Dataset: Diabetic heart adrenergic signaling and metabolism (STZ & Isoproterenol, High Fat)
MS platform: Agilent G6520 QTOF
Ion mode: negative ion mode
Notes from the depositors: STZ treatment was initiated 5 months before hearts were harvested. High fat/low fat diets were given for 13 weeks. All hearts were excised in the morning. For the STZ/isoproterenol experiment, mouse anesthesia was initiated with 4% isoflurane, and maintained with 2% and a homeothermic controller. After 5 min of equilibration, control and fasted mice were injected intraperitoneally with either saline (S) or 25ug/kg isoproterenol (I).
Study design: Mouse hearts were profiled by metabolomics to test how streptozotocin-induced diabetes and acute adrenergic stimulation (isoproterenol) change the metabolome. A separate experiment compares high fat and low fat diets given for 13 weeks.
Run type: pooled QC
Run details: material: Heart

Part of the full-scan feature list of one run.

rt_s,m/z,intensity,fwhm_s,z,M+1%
739,241.050,1.7e3,14,-,-
739,380.076,1.4e3,9,-,-
739,238.993,1.3e3,11,-,-
739,89.021,1.2e3,7,-,-
739,293.043,1.0e3,6,-,-
739,194.977,9.8e2,10,-,-
740,117.011,8.5e2,12,-,-
741,222.878,1.0e3,18,-,-
741,284.258,8.3e2,22,-,-
743,203.095,3.4e3,13,1,14
743,461.239,2.1e3,28,2,48
743,155.044,8.5e2,11,-,-
744,923.481,2.1e3,37,-,-
744,280.834,1.3e3,81,-,-
744,264.033,1.2e3,9,-,-
745,288.794,1.3e3,29,-,-
745,155.040,1.2e3,12,-,-
745,216.090,1.2e3,18,-,-
746,214.863,1.2e3,55,-,-
747,252.057,2.6e3,48,-,-
747,442.122,1.2e3,41,-,-
748,378.092,1.7e3,11,-,-
748,165.033,1.2e3,10,-,-
748,304.764,8.8e2,19,-,-
748,232.831,8.8e2,22,-,-
749,246.037,2.0e3,9,-,-
749,924.484,1.1e3,32,-,-
749,286.795,8.8e2,15,-,-
750,327.220,9.9e2,113,-,-
750,810.504,9.4e2,62,-,-
750,152.991,9.1e2,8,-,-
751,108.897,4.7e3,108,-,-
751,282.992,1.2e3,6,-,-
751,196.904,1.1e3,4,-,-
751,828.969,9.0e2,98,-,-
752,238.856,1.7e3,15,-,-
752,354.767,1.1e3,46,-,-
753,181.021,4.5e3,40,-,-
753,205.069,1.0e3,13,-,-
754,110.894,3.6e3,108,-,-
754,154.936,2.1e3,16,-,-
754,196.912,1.1e3,6,-,-
754,416.745,9.2e2,7,-,-
755,278.838,2.5e3,116,-,-
755,432.720,9.8e2,11,-,-
756,219.021,1.7e3,12,-,-
756,344.007,1.4e3,11,-,-
756,288.794,1.1e3,65,-,-
756,529.273,9.0e2,18,-,-
757,243.066,1.1e3,28,-,-
757,203.051,1.0e3,11,-,-
758,359.981,3.3e3,9,1,14
758,324.005,3.1e3,11,-,-
758,203.965,1.9e3,9,-,-
758,187.993,1.1e3,9,-,-
758,470.240,9.1e2,45,-,-
759,179.049,3.8e3,12,-,-
759,308.033,2.1e3,10,-,-
759,233.976,1.8e3,10,-,-
759,384.025,1.2e3,11,-,-
759,215.025,9.7e2,29,-,-
760,363.063,1.4e3,22,-,-
760,256.227,1.4e3,130,-,-
760,863.526,8.7e2,17,-,-
761,195.043,4.5e3,13,1,12
761,205.074,1.1e3,5,-,-
762,230.836,1.6e3,33,-,-
763,176.038,9.2e2,85,-,-
764,145.053,1.7e3,9,-,-
764,307.057,1.7e3,12,-,-
764,173.096,1.3e3,24,-,-
764,286.799,1.1e3,40,-,-
764,503.258,8.9e2,36,-,-
765,336.804,1.1e3,11,-,-
765,334.811,1.0e3,15,-,-
765,221.018,8.5e2,12,-,-
766,156.984,3.7e3,77,-,-
766,296.808,2.0e3,62,-,-
766,252.883,8.9e2,15,-,-
767,165.033,2.2e3,10,-,-
767,443.118,1.7e3,114,-,-
767,219.023,1.5e3,26,-,-
768,225.091,4.0e3,25,-,-
768,196.914,1.2e3,8,-,-
769,490.681,9.1e2,77,-,-
769,326.830,9.0e2,29,-,-
769,287.044,8.8e2,8,-,-
770,370.740,1.3e3,52,-,-
770,192.950,1.1e3,38,-,-
770,111.015,9.8e2,9,-,-
770,360.784,8.2e2,29,-,-
771,342.814,1.5e3,104,-,-
771,326.835,8.3e2,15,-,-
772,230.903,1.5e3,25,-,-
772,442.122,1.4e3,71,-,-
772,416.747,1.3e3,59,-,-
773,276.844,2.9e3,93,-,-
774,222.878,1.9e3,91,-,-
775,154.055,1.3e3,33,-,-
776,308.088,2.4e3,10,-,-
776,368.744,1.9e3,82,-,-
776,188.897,1.7e3,58,-,-
776,212.866,1.4e3,110,-,-
776,336.799,9.7e2,9,-,-
777,238.852,3.3e3,81,-,-
777,312.783,2.0e3,74,-,-
778,156.907,1.9e3,89,-,-
778,94.976,1.3e3,50,-,-
778,434.721,8.9e2,42,-,-
779,196.915,1.4e3,64,-,-
779,172.991,1.2e3,6,-,-
779,405.144,1.2e3,40,-,-
779,191.059,1.1e3,23,-,-
780,294.811,4.0e3,97,-,-
780,350.775,1.5e3,82,-,-
780,360.786,1.1e3,14,-,-
781,441.119,3.5e3,115,-,-
781,132.933,3.0e3,103,-,-
781,60.991,2.4e3,86,-,-
781,374.763,1.7e3,69,-,-
782,154.909,4.5e3,7,-,-
783,318.848,9.5e2,8,-,-
784,290.077,2.5e3,9,-,-
784,114.975,1.9e3,80,-,-
784,230.836,1.8e3,51,-,-
784,291.086,8.5e2,7,-,-
784,489.266,8.3e2,7,-,-
785,337.068,1.9e3,11,1,21
785,487.263,1.3e3,25,-,-
785,336.806,1.0e3,8,-,-
786,195.043,3.5e3,16,-,-
786,310.785,2.9e3,74,-,-
786,116.960,2.3e3,79,-,-
786,352.771,1.7e3,104,-,-
787,188.895,1.7e3,8,-,-
787,366.748,1.3e3,74,-,-
787,414.753,1.0e3,52,-,-
787,764.498,9.0e2,9,-,-
787,172.996,8.3e2,10,-,-
788,529.273,9.3e2,48,-,-
790,72.966,1.5e3,90,-,-
791,260.871,1.3e3,117,-,-
791,304.767,1.2e3,77,-,-
792,282.242,1.5e3,97,-,-
792,270.838,1.3e3,89,-,-
792,336.803,1.2e3,48,-,-
792,426.703,1.0e3,76,-,-
793,292.817,3.0e3,89,-,-
793,358.788,2.4e3,88,-,-
793,432.722,1.5e3,67,-,-
793,448.695,9.7e2,22,-,-
793,503.257,9.4e2,34,-,-
794,188.896,1.9e3,28,-,-
794,214.864,9.5e2,30,-,-
795,228.839,1.9e3,85,-,-
795,136.929,1.0e3,29,-,-
797,461.254,1.1e3,31,-,-
797,360.791,8.9e2,10,-,-
798,334.809,1.1e3,7,-,-
799,114.921,1.7e3,90,-,-
799,249.022,9.3e2,11,-,-
800,260.105,1.5e3,10,-,-
800,116.030,1.4e3,12,-,-
800,99.003,9.9e2,10,-,-
801,241.085,1.0e3,28,-,-
802,117.013,1.6e3,14,-,-
802,362.037,8.7e2,8,-,-
803,470.239,8.4e2,7,-,-
806,370.744,9.2e2,25,-,-
807,134.931,8.8e2,19,-,-
810,280.226,1.8e3,232,-,-
810,192.948,9.7e2,22,-,-
810,742.520,8.4e2,33,1,47
811,334.810,9.4e2,30,-,-
811,434.715,9.1e2,28,-,-
816,489.252,9.0e2,5,-,-
817,137.029,1.2e3,8,-,-
817,836.508,8.5e2,26,-,-
819,248.965,1.3e3,84,-,-
819,112.891,1.0e3,33,-,-
819,286.803,8.8e2,15,-,-
821,188.898,1.2e3,19,-,-
822,1112.957,9.1e2,154,-,-
823,487.267,1.3e3,89,1,34
823,288.793,8.3e2,21,-,-
824,442.124,9.8e2,9,-,-
827,470.241,8.4e2,34,-,-
827,174.052,8.3e2,12,-,-
829,828.967,1.3e3,99,-,-
829,405.146,8.5e2,19,1,32
831,333.048,1.9e3,12,-,-
832,138.935,4.4e3,124,-,-
832,310.786,1.8e3,8,-,-
832,204.966,1.1e3,8,-,-
833,312.781,1.2e3,11,-,-
835,154.909,4.2e3,8,-,-
835,154.936,2.5e3,10,-,-
838,347.879,9.0e2,7,-,-
838,810.505,8.8e2,31,-,-
839,243.910,4.7e3,9,-,-
839,267.952,2.9e3,7,-,-
839,291.915,2.7e3,8,-,-
839,307.891,2.7e3,10,-,-
839,245.907,2.7e3,8,-,-
839,365.850,1.2e3,7,-,-
839,603.942,1.1e3,96,-,-
839,363.856,9.2e2,5,-,-
840,307.888,2.8e3,7,-,-
840,229.933,1.3e3,8,-,-
840,275.939,1.1e3,6,-,-
840,211.966,9.0e2,4,-,-
840,301.870,8.7e2,5,-,-
841,227.938,3.7e3,11,-,-
841,209.971,2.7e3,9,-,-
841,346.976,2.4e3,10,-,-
841,189.982,2.2e3,10,-,-
841,364.948,1.2e3,10,-,-
841,283.901,8.7e2,7,-,-
842,346.979,3.0e3,8,-,-
842,511.959,2.1e3,6,-,-
842,474.002,2.1e3,6,-,-
842,380.925,2.0e3,6,-,-
842,495.984,1.7e3,6,-,-
842,364.951,1.5e3,7,-,-
842,205.955,1.5e3,9,-,-
842,342.966,1.4e3,8,-,-
842,965.596,1.1e3,8,1,60
842,436.881,1.0e3,6,-,-
842,191.978,8.3e2,10,-,-
843,134.889,1.7e3,22,-,-
843,458.028,1.2e3,6,-,-
843,309.020,1.2e3,8,-,-
843,136.886,8.7e2,18,-,-
844,360.991,3.3e3,8,-,-
844,525.975,2.5e3,5,1,17
844,394.939,2.5e3,8,-,-
844,510.000,2.2e3,6,1,17
844,547.956,1.9e3,6,-,-
844,488.017,1.2e3,7,-,-
844,531.980,1.1e3,7,-,-
844,450.898,9.0e2,9,-,-
844,991.924,9.0e2,46,-,-
845,323.037,1.7e3,12,-,-
845,563.938,1.0e3,5,-,-
846,321.905,1.5e3,6,-,-
847,539.990,2.8e3,9,1,27
847,561.971,2.3e3,5,1,18
847,524.015,2.1e3,8,1,23
847,583.953,1.2e3,8,-,-
847,784.938,8.3e2,8,-,-
848,545.999,1.5e3,5,-,-
848,147.150,8.5e2,10,-,-
849,575.985,3.7e3,8,1,18
849,538.030,1.1e3,8,-,-
849,258.919,8.8e2,9,-,-
850,203.997,4.4e3,13,-,-
850,554.002,2.2e3,8,-,-
850,597.966,1.7e3,9,-,-
850,979.614,1.2e3,12,-,-
850,317.933,8.9e2,18,-,-
850,359.030,8.9e2,8,-,-
850,631.920,8.5e2,7,-,-
851,337.052,3.5e3,10,-,-
851,613.939,3.1e3,9,1,12
851,591.959,3.0e3,8,-,-
851,265.995,2.2e3,15,-,-
851,560.011,2.1e3,10,1,18
851,629.915,1.2e3,9,-,-
851,448.938,1.1e3,12,-,-
851,593.959,8.9e2,7,-,-
851,482.883,8.6e2,10,-,-
852,219.970,3.9e3,13,-,-
852,223.986,3.7e3,14,-,-
852,321.903,2.8e3,17,-,-
852,281.968,2.4e3,15,-,-
852,221.967,1.6e3,12,-,-
852,687.870,9.3e2,8,-,-
853,241.953,4.5e3,16,1,10
853,205.994,1.5e3,9,-,-
853,480.885,1.4e3,11,-,-
853,437.062,1.2e3,27,-,-
853,446.948,9.4e2,10,-,-
854,305.930,3.6e3,14,-,-
854,259.922,2.7e3,13,-,-
854,464.912,1.9e3,12,-,-
854,225.979,1.6e3,7,-,-
854,297.917,1.2e3,9,-,-
854,282.240,1.1e3,9,-,-
854,315.887,1.1e3,11,-,-
854,466.906,1.1e3,8,-,-
854,289.953,9.4e2,9,-,-
854,1159.965,8.7e2,57,-,-
855,379.865,1.1e3,8,-,-
855,361.896,1.1e3,10,-,-
855,377.868,9.3e2,9,-,-
856,289.957,1.2e3,10,-,-
856,363.888,9.3e2,7,-,-
856,313.890,8.6e2,6,-,-
858,959.949,1.2e3,403,-,-
859,238.852,1.5e3,9,-,-
860,72.967,1.3e3,63,-,-
860,442.123,8.5e2,61,-,-
862,154.910,4.2e3,9,-,-
862,154.937,3.0e3,9,-,-
862,110.894,1.7e3,19,-,-
862,292.818,1.4e3,36,-,-
862,247.031,1.2e3,12,-,-
862,296.810,1.0e3,30,-,-
863,160.055,1.9e3,10,-,-
863,276.844,1.8e3,44,-,-
863,132.932,1.5e3,61,-,-
863,310.785,1.2e3,14,-,-
863,136.932,9.2e2,18,-,-
863,342.814,9.2e2,45,-,-
863,212.868,8.9e2,29,-,-
864,407.265,8.5e2,29,-,-
865,419.052,2.7e3,32,-,-
865,441.119,2.1e3,129,-,-
865,983.972,1.9e3,636,-,-
865,443.119,1.0e3,72,-,-
865,180.945,9.0e2,13,-,-
865,228.839,8.4e2,23,-,-
866,260.871,1.0e3,20,-,-
866,249.018,8.7e2,24,-,-
866,145.055,8.6e2,22,-,-
867,501.249,8.4e2,40,-,-
869,108.897,2.0e3,45,-,-
869,523.063,1.8e3,9,-,-
869,437.064,9.2e2,21,-,-
870,487.086,3.6e3,10,1,18
870,487.268,1.6e3,61,-,-
870,663.083,9.5e2,11,-,-
870,509.068,8.6e2,7,-,-
871,562.020,2.9e3,11,1,31
871,525.046,2.3e3,10,1,23
871,238.854,1.7e3,43,-,-
871,722.025,1.3e3,10,1,29
871,222.878,1.3e3,46,-,-
871,156.906,1.3e3,20,-,-
871,720.040,1.0e3,13,-,-
871,651.924,9.9e2,12,-,-
871,196.917,9.9e2,20,-,-
872,662.084,3.7e3,10,1,25
872,736.013,2.0e3,12,1,35
872,358.789,1.4e3,33,-,-
872,461.263,9.0e2,11,-,-
874,247.034,1.4e3,18,-,-
876,140.933,1.0e3,24,-,-
877,327.221,8.7e2,17,-,-
878,154.910,4.0e3,14,-,-
878,154.937,3.3e3,14,1,14
878,381.078,9.9e2,16,-,-
879,294.812,2.0e3,40,-,-
879,156.910,1.6e3,15,-,-
879,278.840,1.2e3,37,-,-
880,232.914,9.1e2,28,-,-
880,134.889,8.8e2,25,-,-
881,116.958,1.7e3,50,-,-
881,470.243,1.1e3,31,-,-
884,310.783,9.2e2,11,-,-
885,260.870,9.8e2,9,-,-
885,247.037,8.8e2,7,-,-
886,204.905,3.0e3,97,-,-
887,154.924,3.6e3,10,-,-
887,188.897,1.0e3,36,-,-
887,258.913,8.2e2,30,-,-
889,248.964,9.2e2,18,-,-
890,345.076,8.9e2,23,-,-
891,210.993,9.8e2,10,-,-
892,176.038,8.4e2,111,-,-
893,198.944,1.0e3,41,-,-
897,260.872,9.9e2,15,-,-
897,325.017,8.3e2,7,-,-
899,278.840,1.0e3,19,-,-
900,515.266,8.6e2,53,-,-
901,282.242,1.4e3,105,-,-
901,407.265,1.2e3,8,-,-
903,116.955,1.6e3,40,-,-
903,399.021,1.6e3,12,-,-
904,256.225,1.1e3,9,-,-
905,245.078,3.7e3,12,1,18
905,247.035,1.3e3,21,-,-
905,447.256,8.8e2,6,-,-
906,383.042,9.1e2,5,-,-
910,154.930,3.5e3,20,-,-
910,261.008,1.1e3,8,-,-
911,276.980,2.0e3,11,-,-
913,134.890,1.4e3,23,-,-
915,447.261,8.7e2,7,-,-
917,249.020,1.1e3,17,-,-
917,258.029,9.2e2,9,-,-
919,248.965,8.6e2,17,-,-
920,345.077,9.5e2,24,-,-
925,248.962,9.9e2,18,-,-
925,311.085,8.2e2,10,-,-
926,271.093,8.8e2,9,-,-
927,289.105,4.4e3,10,-,-
927,272.047,2.1e3,8,-,-
928,603.942,1.5e3,309,-,-
929,482.994,2.6e3,10,-,-
